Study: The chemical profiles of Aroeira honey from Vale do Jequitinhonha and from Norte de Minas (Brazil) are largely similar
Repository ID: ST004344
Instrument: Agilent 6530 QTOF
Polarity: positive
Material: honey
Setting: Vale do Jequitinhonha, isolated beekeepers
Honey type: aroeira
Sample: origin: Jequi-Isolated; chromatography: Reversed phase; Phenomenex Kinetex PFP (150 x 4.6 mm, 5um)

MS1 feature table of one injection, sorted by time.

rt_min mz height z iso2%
5.56 140.957 1.6e3 - -
5.57 122.096 3.4e3 - -
5.57 221.092 1.6e3 - -
5.57 306.082 9.6e2 - -
5.58 244.942 1.6e3 - -
5.58 102.944 1.0e3 - -
5.59 100.935 1.3e3 - -
5.59 120.908 9.3e2 - -
5.60 122.968 2.0e3 - -
5.60 320.123 1.8e3 - -
5.60 311.137 9.6e2 - -
5.61 122.055 1.1e3 - -
5.62 102.128 2.4e3 - -
5.63 152.107 1.2e3 - -
5.64 275.109 2.8e3 - -
5.64 243.941 1.1e3 - -
5.64 160.112 1.1e3 - -
5.64 103.055 2.0e3 - -
5.64 170.082 1.0e3 - -
5.64 162.130 9.7e2 - -
5.64 126.947 9.5e2 - -
5.65 126.965 1.0e3 - -
5.66 275.111 3.2e3 1 -
5.66 142.950 9.5e2 - -
5.67 112.956 1.6e3 - -
5.67 118.065 1.2e3 - -
5.68 149.060 1.7e3 1 -
5.68 180.102 1.6e3 - -
5.68 339.156 1.4e3 - -
5.68 309.125 1.1e3 - -
5.69 445.796 1.5e3 - -
5.69 255.270 1.1e3 - -
5.69 188.879 1.0e3 - -
5.69 121.030 2.1e3 - -
5.70 320.114 2.5e3 - -
5.70 229.059 1.8e3 - -
5.71 315.157 1.6e3 - -
5.71 279.160 1.4e3 - -
5.71 207.032 1.2e3 - -
5.71 127.072 1.0e3 - -
